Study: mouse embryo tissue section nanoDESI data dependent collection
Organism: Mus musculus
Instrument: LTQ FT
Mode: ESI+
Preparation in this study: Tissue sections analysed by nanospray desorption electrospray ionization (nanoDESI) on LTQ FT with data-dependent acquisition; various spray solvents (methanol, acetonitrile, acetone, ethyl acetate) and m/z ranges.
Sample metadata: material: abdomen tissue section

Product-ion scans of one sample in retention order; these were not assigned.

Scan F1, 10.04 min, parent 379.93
193.1124 5
214.0556 5
233.1665 11
237.2246 8
251.1826 7
253.2653 9
261.1941 8
263.1795 6
265.2741 6
267.0377 16
273.1687 6
276.1884 15
279.3331 7
291.3370 19
307.2795 5
317.2544 24
318.1873 9
319.2701 43
321.2092 75
321.9502 6
333.2498 30
335.3623 20
336.3576 9
337.1890 19
347.2544 62
348.2392 7
361.2652 100
362.3336 26

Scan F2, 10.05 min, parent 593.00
342.2202 46
354.3049 50
421.4001 38
463.5080 23
467.2284 36
480.3423 25
481.2245 19
504.5898 18
518.3336 46
524.8990 29
531.2758 19
532.2545 43
533.0103 61
534.0884 86
546.2648 100
548.5208 21
549.3539 26
556.3312 18
559.4522 29
560.4194 75
561.4087 61
562.8266 36
564.6246 38
565.3674 19
573.6110 42
574.5403 87
575.3845 66
576.0758 24

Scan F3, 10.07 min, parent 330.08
134.9520 13
147.9042 28
150.0732 11
183.1412 10
191.0835 13
193.1952 10
197.1415 20
201.1078 18
206.1346 33
208.1802 8
216.9674 14
239.1127 14
242.9555 9
255.1200 17
260.9814 17
262.0402 12
268.2975 100
270.2510 10
271.1602 13
272.0418 10
273.0817 18
286.1297 8
287.1714 21
293.2728 10
297.3467 24
311.3513 22
312.2043 25
313.1662 27

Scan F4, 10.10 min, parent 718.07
283.2127 31
311.3712 64
359.0219 28
433.4577 29
434.7485 33
455.2536 31
461.2297 34
517.6019 30
604.4868 41
605.5237 36
607.2631 28
627.5475 29
629.4059 40
648.0668 27
649.1040 43
650.1566 34
654.5319 43
657.5483 100
658.5834 49
659.5350 54
669.7296 27
670.9800 47
685.4999 71
687.5394 48
698.4840 40
699.6064 54
700.6312 62
701.8872 62

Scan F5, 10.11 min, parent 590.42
281.3238 21
311.0364 32
333.2775 14
365.3668 14
399.2203 20
461.7698 20
477.1313 45
478.1060 14
487.5203 14
501.4102 35
503.4070 17
521.1893 26
527.6008 35
529.3761 38
530.5176 21
531.3691 100
532.3414 23
543.3958 18
544.2233 18
545.4687 35
547.3371 34
553.5264 13
557.4467 57
558.5175 14
561.2180 51
571.0497 39
571.6652 72
572.5234 36

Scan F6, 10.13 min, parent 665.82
551.2968 10
552.2964 35
553.3125 9
607.6696 21
608.3813 100
609.4319 19
633.4329 5
636.2217 5
647.3278 10
648.4922 4

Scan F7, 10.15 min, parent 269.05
81.0457 22
95.1283 79
97.0394 24
109.0343 27
111.0988 32
123.0380 34
132.0825 19
156.9771 75
164.8666 18
181.1643 24
199.9720 59
201.0625 25
207.8969 48
209.1454 58
210.0873 21
211.1833 100
222.1441 42
224.0870 21
225.0719 40
226.0250 36
227.0610 34
235.9634 28
237.2194 70
239.7717 18
241.1900 25
251.2632 60
252.0460 27
254.2674 24

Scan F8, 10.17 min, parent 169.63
108.9911 8
123.0614 9
124.0530 7
141.0353 18
150.9778 84
151.9561 100

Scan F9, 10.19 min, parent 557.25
320.2653 17
365.2510 5
371.3597 9
387.2936 66
433.3329 20
440.4111 6
445.2810 8
452.1885 8
467.2835 7
484.3296 7
486.3882 10
488.0357 7
489.0936 7
495.7198 5
498.2698 8
499.3726 5
509.8875 8
511.1961 7
512.2527 22
524.2741 6
527.4416 20
528.1748 100
529.2454 22
530.3539 69
538.3035 10
539.3362 21
540.6555 7
555.6260 5

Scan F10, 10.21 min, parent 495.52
305.2231 35
337.0722 28
348.1109 31
349.1572 35
359.0241 91
359.9723 33
368.1031 29
369.0239 30
382.1329 58
383.1136 51
384.0746 45
405.1898 22
427.0740 100
428.0888 45
434.3232 26
435.2012 60
436.2542 39
437.3255 56
439.4008 44
448.2361 34
448.9687 72
450.1707 76
452.2296 33
462.2874 23
463.3166 50
476.5735 76
477.3563 73
478.3007 56

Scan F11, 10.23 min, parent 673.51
305.3084 16
306.2640 10
329.3493 7
386.3629 7
389.1890 87
390.2766 100
391.2401 37
451.4535 7
491.5412 7
546.5428 8
561.1898 8
604.9220 16
606.0382 8
612.5442 7
613.4069 32
614.4738 15
615.4935 28
627.2336 12
628.1808 9
641.4205 7
643.8915 7
644.8302 10
654.3866 16
655.3964 33
656.5427 18
658.0197 10

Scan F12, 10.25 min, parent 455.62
149.9670 9
201.0865 7
202.2200 7
217.1920 13
261.0438 100
262.1862 11
312.2593 9
315.3075 16
326.1652 23
329.2492 41
330.0958 42
331.2033 10
342.1406 11
343.2446 21
344.1434 11
387.3062 9
395.2446 10
396.3053 15
397.3260 12
409.2745 12
410.2889 9
419.1893 19
422.2765 9
423.3545 45
424.3635 12
436.3840 37
437.4005 42
438.3543 27

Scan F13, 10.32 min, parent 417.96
134.9479 100
202.0742 9
226.1275 13
291.3016 11
292.1461 11
298.2694 11
301.1998 11
305.0925 48
306.0295 13
313.2026 10
326.7067 31
328.0400 11
329.0253 17
331.9260 15
333.2553 12
345.3567 9
348.7900 8
357.1687 16
359.2133 75
371.2520 44
372.4426 20
373.2370 31
374.1532 9
381.2006 33
385.2117 50
389.2727 14
399.1430 86
400.2310 35

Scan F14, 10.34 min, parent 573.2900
215.2475 15
283.2857 22
365.4069 18
377.0953 17
389.3511 35
390.2872 31
403.0211 15
437.0292 35
444.9250 17
460.5331 17
472.8381 21
513.3876 32
514.2775 21
515.5602 33
525.8098 17
526.7756 20
527.7850 30
537.1526 24
540.3009 19
541.4578 23
543.6595 20
544.3808 17
545.2726 23
550.4825 15
554.5673 43
555.5345 100
556.5079 17
563.5504 17

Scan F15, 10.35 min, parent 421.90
126.0688 7
146.9902 12
165.0103 10
221.0764 5
285.0197 8
305.3043 6
309.2131 8
318.2863 100
319.2223 21
321.2274 61
322.2747 7
333.3245 9
337.2311 8
346.2420 5
347.1259 9
352.9984 13
354.0176 6
361.3247 18
362.2231 10
363.3126 100
364.3196 22
365.3299 11
377.3394 9
385.4214 10
389.2450 30
390.3232 12
403.3183 37
404.3817 24

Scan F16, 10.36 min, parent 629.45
283.3530 34
311.1426 24
345.0261 21
351.3490 24
431.6858 22
505.1718 21
515.8098 49
516.9099 62
526.7964 22
538.1954 38
541.6771 22
543.1438 43
544.1793 22
560.1100 69
561.1376 37
569.4101 46
570.4493 35
571.6346 96
584.3145 21
585.4196 33
586.3700 32
593.3508 31
596.3692 42
597.3850 54
600.1753 24
610.4172 78
611.5073 100
612.6906 21

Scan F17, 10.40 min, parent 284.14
97.8662 8
125.9806 8
135.0822 7
158.0198 100
159.1454 6
207.2298 10
208.9584 19
223.0323 6
236.9556 77
238.0966 7
250.9930 21
253.1140 28
255.1534 23
265.1381 4
266.1375 4

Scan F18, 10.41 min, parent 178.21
93.0033 7
94.9711 14
105.0330 12
106.8986 15
108.0523 14
110.0818 6
111.9426 6
119.1528 13
120.1197 4
121.1113 20
123.1012 8
133.0821 28
135.1796 6
147.0524 6
149.0801 100
150.0934 4
151.0342 7
158.9526 51
160.0582 83
161.1049 80

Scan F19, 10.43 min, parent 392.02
148.9365 100
150.0223 17
166.9145 19
254.1145 5
257.1302 6
264.1055 7
265.1682 9
266.1575 18
267.2542 7
278.9343 34
280.0987 10
305.0409 5
307.1866 7
313.1534 9
314.2246 6
331.1523 9
331.9988 13
333.1849 27
334.3713 7
335.3314 6
347.2549 5
359.1404 11
360.1818 7
361.3627 6
363.3564 6
373.4415 23
374.1383 31
375.1919 17

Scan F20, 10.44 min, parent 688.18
283.3041 17
365.2757 28
368.9634 16
392.4065 26
397.8853 33
412.8654 17
432.2932 18
436.9756 20
438.4011 21
462.7073 21
489.0114 20
505.5217 20
527.2725 24
575.1486 25
619.3005 19
626.6945 19
627.5534 31
628.4001 22
629.3104 100
641.4954 23
655.1819 23
656.5118 22
657.6915 29
665.4224 17
666.8645 16
669.2041 75
671.1974 36
686.5376 18

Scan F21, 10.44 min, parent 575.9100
326.2163 18
349.2302 17
362.4094 15
385.2588 16
439.4534 15
463.1404 20
464.2113 18
485.1770 29
487.4808 27
490.1282 22
501.5318 15
502.2799 38
506.9920 24
515.3618 22
516.2928 31
517.3434 76
518.4073 15
529.3397 44
530.2682 30
531.5095 22
533.2493 25
542.7045 18
543.5280 63
544.3685 100
557.4897 87
558.5353 69
559.4105 61
565.8946 15

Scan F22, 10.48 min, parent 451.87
169.9847 30
305.2109 14
315.0488 15
332.9988 10
339.3801 15
340.1361 13
360.9822 8
363.1601 8
377.2617 26
383.1112 19
390.4717 10
391.2846 21
392.3307 17
393.2596 33
394.2408 13
405.1764 15
407.0756 12
408.2334 12
409.2324 16
414.9888 8
418.4559 9
419.2038 100
420.2622 29
432.3538 16
433.3188 30
434.2351 28
435.1440 13
450.3268 10

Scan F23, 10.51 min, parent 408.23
282.1072 13
293.2531 11
295.1382 12
304.3480 19
305.3522 10
307.1815 11
317.2741 12
319.3605 18
333.3478 10
339.1726 13
340.1953 10
345.3180 14
346.2484 11
347.2167 40
348.2665 23
349.2479 100
350.1863 18
351.1704 10
361.3638 16
362.1926 19
363.1776 32
364.3279 15
365.2307 46
375.2357 57
376.2723 23
389.3050 88
390.2783 34
391.2428 24

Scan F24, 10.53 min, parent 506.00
200.0396 9
356.7189 9
377.4293 8
381.3568 12
389.4031 10
393.2640 10
393.9667 13
405.2598 11
417.3508 9
420.1263 10
421.2974 15
429.3493 8
437.1879 20
443.4023 19
444.4655 11
445.4468 26
447.2316 100
448.4481 23
449.4954 9
459.3151 13
460.4186 11
461.3922 15
462.5095 13
473.3397 36
474.3585 10
486.7252 11
487.3798 66
488.4077 27

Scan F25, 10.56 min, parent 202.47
62.9201 9
76.9182 20
87.9802 11
90.9143 54
102.0359 6
112.0404 30
116.1115 27
124.0445 7
129.9818 10
135.0562 33
140.9574 100
142.0430 6
144.1595 25
146.1559 10
146.8792 17
158.1618 59
159.0316 44
161.1429 10
166.0511 9
168.2018 9
170.0803 22
171.1009 9
172.1387 10
174.1131 14
175.1150 15
184.0003 73
185.1152 77
189.7726 9

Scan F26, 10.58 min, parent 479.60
199.9565 25
289.0393 15
305.2402 20
329.3278 14
366.2296 22
367.0480 29
374.2944 13
389.1698 13
391.2565 15
394.0564 17
403.3938 14
404.2992 42
406.4054 18
411.1332 67
417.5016 20
418.4989 14
419.3311 41
420.2827 26
421.3352 36
434.4985 23
435.4111 22
446.5079 31
447.4800 82
449.4764 15
450.3816 40
460.3940 46
461.3734 100
462.4388 19

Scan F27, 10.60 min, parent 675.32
311.3557 19
329.3462 19
391.2151 18
392.2233 19
528.3272 19
537.9963 18
539.0842 18
562.3066 48
563.3212 26
589.0896 29
590.1296 25
606.0778 32
607.4977 100
613.4062 23
614.4703 27
615.4787 58
616.4545 23
617.4165 28
628.0778 25
630.4050 22
642.8701 24
643.5602 24
644.5734 18
655.5953 37
656.5860 44
657.4332 56
658.3944 31
673.5795 24

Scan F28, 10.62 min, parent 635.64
265.1277 14
283.3223 18
320.2227 17
329.3394 100
353.3945 29
357.2558 25
359.3700 12
391.2737 12
412.7538 17
461.5067 12
490.3419 16
498.2464 15
509.0894 17
522.1959 23
523.1549 21
550.9478 12
566.1686 16
567.2305 30
575.4791 17
588.5026 13
589.6171 22
599.3996 13
602.6666 18
603.3458 24
613.2783 12
616.7148 32
617.5320 80
618.4075 19

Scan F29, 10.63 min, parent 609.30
301.2742 62
302.3022 48
329.3414 60
330.3168 61
433.3636 17
463.5118 20
483.2343 18
494.2503 17
496.1503 76
497.2326 51
518.0654 20
523.1240 30
540.0626 43
541.0261 18
546.8756 18
548.5250 19
549.3890 30
550.3397 33
551.4906 42
552.3721 100
564.4868 21
565.4359 21
576.3628 26
577.3279 41
580.3636 18
590.3625 46
591.4103 99
592.6270 27

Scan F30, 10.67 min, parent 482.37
203.0591 13
313.3622 14
345.2757 12
349.3895 16
369.0814 41
370.0481 14
378.3685 13
379.2926 12
384.9699 18
393.3377 25
397.3241 19
406.4268 29
413.1238 88
419.3231 16
420.3137 13
422.3748 13
423.1506 58
424.2080 18
425.2318 20
435.7080 12
437.1647 35
438.2979 20
445.4200 27
449.2734 100
451.7056 13
463.3414 83
464.3352 56
468.2719 11
